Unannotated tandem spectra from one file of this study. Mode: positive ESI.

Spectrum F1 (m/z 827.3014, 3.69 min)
827.3013: 100

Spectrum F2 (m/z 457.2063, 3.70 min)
457.2062: 100

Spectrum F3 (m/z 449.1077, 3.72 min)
449.1076: 100

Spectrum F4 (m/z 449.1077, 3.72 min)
287.0551: 100 | 449.1080: 19

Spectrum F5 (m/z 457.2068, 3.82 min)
457.2070: 100

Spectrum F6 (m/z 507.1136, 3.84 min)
507.1136: 100

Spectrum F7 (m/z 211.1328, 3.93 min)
211.1328: 100

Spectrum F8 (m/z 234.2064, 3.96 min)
234.2064: 100

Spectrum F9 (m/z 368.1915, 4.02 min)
368.1916: 100

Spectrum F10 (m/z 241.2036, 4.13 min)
241.2036: 100

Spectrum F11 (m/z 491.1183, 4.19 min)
491.1186: 100

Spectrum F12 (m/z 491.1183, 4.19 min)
287.0549: 100 | 491.1180: 13

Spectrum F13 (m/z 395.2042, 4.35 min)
395.2042: 100

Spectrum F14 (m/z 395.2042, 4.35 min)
74.0956: 2 | 78.9058: 2 | 96.0185: 1 | 101.1375: 1 | 203.0524: 3
395.2041: 100

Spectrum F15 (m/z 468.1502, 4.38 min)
468.1502: 100

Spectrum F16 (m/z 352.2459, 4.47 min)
352.2458: 100

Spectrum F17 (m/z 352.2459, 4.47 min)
62.9127: 2 | 74.0961: 2 | 107.0550: 2 | 138.1799: 2 | 231.8742: 2
352.2456: 100

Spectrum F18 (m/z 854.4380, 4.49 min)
854.4377: 100

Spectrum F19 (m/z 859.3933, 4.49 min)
859.3932: 100

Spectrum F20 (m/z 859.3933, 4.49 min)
74.0947: 100 | 161.9645: 64 | 232.2692: 64 | 292.1371: 80 | 427.1443: 66
741.4470: 76 | 859.3829: 72

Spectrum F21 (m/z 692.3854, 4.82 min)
692.3856: 100

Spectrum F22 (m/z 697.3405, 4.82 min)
697.3407: 100

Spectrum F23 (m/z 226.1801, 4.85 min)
226.1801: 100

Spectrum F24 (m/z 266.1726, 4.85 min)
266.1726: 100

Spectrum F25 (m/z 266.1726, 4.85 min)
54.3992: 2 | 56.6106: 2 | 64.3262: 2 | 78.3879: 2 | 84.2896: 2
96.8385: 2 | 107.3062: 2 | 107.5679: 2 | 162.8807: 2 | 266.1725: 100

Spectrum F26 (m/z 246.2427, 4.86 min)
246.2427: 100

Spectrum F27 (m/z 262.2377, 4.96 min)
262.2377: 100

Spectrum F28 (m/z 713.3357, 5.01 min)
713.3356: 100

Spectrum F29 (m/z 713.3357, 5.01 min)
108.0342: 12 | 185.0423: 26 | 203.7670: 13 | 243.0829: 15 | 297.0012: 13
301.0890: 33 | 373.1103: 20 | 385.1839: 20 | 387.1250: 12 | 469.2053: 19
510.3222: 16 | 713.3385: 100

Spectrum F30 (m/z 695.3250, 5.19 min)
695.3250: 100

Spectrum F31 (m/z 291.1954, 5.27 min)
287.2004: 2 | 291.1955: 100

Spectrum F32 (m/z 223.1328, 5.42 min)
223.1329: 100

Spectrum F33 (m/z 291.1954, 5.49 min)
291.1955: 100

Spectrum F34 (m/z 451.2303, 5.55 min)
451.2303: 100

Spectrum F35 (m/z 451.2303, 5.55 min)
186.1035: 2 | 395.1663: 4 | 451.2300: 100

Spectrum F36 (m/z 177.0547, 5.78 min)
177.0547: 100

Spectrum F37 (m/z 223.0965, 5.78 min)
223.0965: 100

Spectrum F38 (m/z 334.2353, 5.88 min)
334.2352: 100

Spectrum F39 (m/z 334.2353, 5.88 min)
74.0786: 2 | 167.0825: 2 | 194.1153: 6 | 215.7778: 2 | 334.2354: 100

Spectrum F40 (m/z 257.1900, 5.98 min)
257.1900: 100

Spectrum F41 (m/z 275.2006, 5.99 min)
275.2006: 100

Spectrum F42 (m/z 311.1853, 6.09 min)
311.1852: 100

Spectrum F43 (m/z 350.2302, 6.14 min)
350.2303: 100

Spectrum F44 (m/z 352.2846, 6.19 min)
352.2847: 100

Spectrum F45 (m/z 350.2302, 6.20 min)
350.2303: 100

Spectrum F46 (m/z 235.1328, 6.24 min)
235.1329: 100

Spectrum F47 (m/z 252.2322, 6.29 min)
252.2322: 100

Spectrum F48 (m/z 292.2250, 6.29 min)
292.2248: 100

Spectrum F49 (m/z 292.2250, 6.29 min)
74.0826: 2 | 74.0864: 3 | 109.1017: 2 | 156.8117: 2 | 292.2245: 100

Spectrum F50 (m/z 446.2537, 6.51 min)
446.2537: 100

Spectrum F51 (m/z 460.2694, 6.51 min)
460.2693: 100

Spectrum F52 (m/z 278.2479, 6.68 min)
278.2479: 100

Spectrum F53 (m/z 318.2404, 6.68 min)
318.2404: 100

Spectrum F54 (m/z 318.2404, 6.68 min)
60.0453: 2 | 130.9494: 2 | 183.9067: 2 | 206.1525: 2 | 318.2401: 100

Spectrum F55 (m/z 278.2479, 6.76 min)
278.2479: 100

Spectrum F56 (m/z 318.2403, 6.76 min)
318.2403: 100

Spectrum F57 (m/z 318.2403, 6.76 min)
70.7230: 1 | 80.9200: 1 | 94.3779: 1 | 96.8366: 2 | 122.5062: 1
127.3752: 1 | 168.4110: 1 | 172.1948: 1 | 192.7127: 1 | 318.2402: 100

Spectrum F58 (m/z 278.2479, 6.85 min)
278.2479: 100

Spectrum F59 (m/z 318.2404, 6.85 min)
318.2403: 100

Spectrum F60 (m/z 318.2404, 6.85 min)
74.0934: 2 | 133.8496: 2 | 318.2404: 100
